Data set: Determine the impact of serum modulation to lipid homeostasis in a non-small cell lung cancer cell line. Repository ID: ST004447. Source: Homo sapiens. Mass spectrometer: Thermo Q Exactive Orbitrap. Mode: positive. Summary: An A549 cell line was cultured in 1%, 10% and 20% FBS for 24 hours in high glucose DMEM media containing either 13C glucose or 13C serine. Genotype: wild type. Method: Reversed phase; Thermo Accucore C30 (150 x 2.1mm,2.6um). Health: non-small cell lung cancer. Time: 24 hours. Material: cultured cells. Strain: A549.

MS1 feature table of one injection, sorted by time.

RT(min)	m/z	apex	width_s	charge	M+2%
2.25	455.225	4.9e5	22	-	-
2.25	360.201	4.5e5	26	-	-
2.25	404.227	4.4e5	30	-	-
2.25	330.191	4.3e5	28	-	-
2.25	357.188	4.0e5	22	-	-
2.25	349.162	4.0e5	19	-	-
2.25	251.125	3.4e5	20	-	-
2.25	271.115	2.8e5	27	-	-
2.25	439.193	2.7e5	19	-	-
2.25	430.243	2.5e5	33	-	-
2.25	244.154	2.3e5	22	-	-
2.25	276.144	2.3e5	26	-	-
2.25	421.183	2.2e5	20	-	-
2.25	511.251	2.2e5	23	-	-
2.25	363.141	2.1e5	18	-	-
2.25	364.196	2.0e5	28	-	-
2.25	223.133	1.9e5	32	-	-
2.25	449.214	1.7e5	22	-	-
2.25	245.138	1.7e5	25	-	-
2.25	539.282	1.6e5	22	-	-
2.25	342.191	1.5e5	28	-	-
2.25	347.146	1.5e5	18	-	-
2.25	411.162	1.4e5	16	-	-
2.25	403.172	1.4e5	23	-	-
2.25	251.089	1.4e5	17	-	-
2.25	502.300	1.3e5	39	-	-
2.25	400.202	1.2e5	18	-	-
2.25	398.186	1.2e5	17	-	-
2.26	269.136	4.7e5	18	-	-
2.26	435.199	2.3e5	21	-	-
2.26	237.109	1.9e5	20	-	-
2.26	319.151	1.7e5	21	-	-
2.26	493.240	1.6e5	23	-	-
2.26	377.236	1.5e5	33	-	-
2.26	483.220	1.4e5	22	-	-
2.26	371.167	1.4e5	18	-	-
2.26	265.141	1.4e5	16	-	-
2.26	515.282	1.3e5	4	-	-
2.26	495.220	1.2e5	15	-	-
2.26	215.127	1.1e5	12	-	-
2.27	425.214	8.0e5	23	1	-
2.27	309.167	5.3e5	21	-	-
2.27	469.240	2.8e5	22	-	-
2.27	467.225	2.8e5	20	-	-
2.27	499.251	2.7e5	22	-	-
2.27	283.153	2.6e5	15	-	-
2.27	239.127	2.5e5	10	-	-
2.27	382.191	2.0e5	19	-	-
2.27	497.235	2.0e5	20	-	-
2.27	358.186	1.8e5	28	-	-
2.27	471.256	1.8e5	24	-	-
2.27	353.099	1.5e5	23	-	-
2.27	525.266	1.3e5	20	-	-
2.27	281.078	1.1e5	21	-	-
2.28	383.204	8.2e5	23	1	-
2.28	397.183	7.2e5	20	-	-
2.28	304.175	6.1e5	30	-	-
2.28	441.209	5.0e5	24	-	-
2.28	423.198	4.8e5	21	-	-
2.28	437.214	4.4e5	22	-	-
2.28	265.111	3.9e5	30	-	-
2.28	381.152	2.9e5	19	-	-
2.28	481.240	2.8e5	22	-	-
2.28	323.183	2.7e5	25	-	-
2.28	451.230	2.5e5	23	-	-
2.28	453.245	2.5e5	24	-	-
2.28	495.256	2.3e5	22	-	-
2.28	283.094	2.3e5	25	-	-
2.28	305.135	2.0e5	20	-	-
2.28	337.104	2.0e5	23	-	-
2.28	234.133	2.0e5	26	-	-
2.28	413.178	1.8e5	23	-	-
2.28	377.193	1.8e5	22	-	-
2.28	460.253	1.8e5	32	-	-
2.28	387.199	1.7e5	20	-	-
2.28	362.181	1.6e5	30	-	-
2.28	335.189	1.6e5	24	-	-
2.28	318.154	1.5e5	26	-	-
2.28	591.224	1.5e5	40	-	-
2.28	471.220	1.4e5	15	-	-
2.28	264.144	1.4e5	21	-	-
2.28	361.162	1.4e5	18	-	-
2.28	479.260	1.3e5	26	-	-
2.28	553.298	1.3e5	22	-	-
2.28	328.175	1.2e5	26	-	-
2.28	501.267	1.2e5	16	-	-
2.28	523.251	1.2e5	16	-	-
2.28	225.109	1.1e5	15	-	-
2.29	369.188	8.8e5	23	-	-
2.29	351.177	7.7e5	21	1	-
2.29	399.198	7.5e5	22	-	-
2.29	392.227	7.3e5	30	-	-
2.29	293.135	5.6e5	19	-	-
2.29	369.131	4.6e5	23	-	-
2.29	313.162	4.5e5	20	-	-
2.29	393.188	4.2e5	19	-	-
2.29	390.212	3.8e5	29	-	-
2.29	407.204	3.7e5	22	-	-
2.29	344.206	3.5e5	32	-	-
2.29	483.256	3.4e5	22	-	-
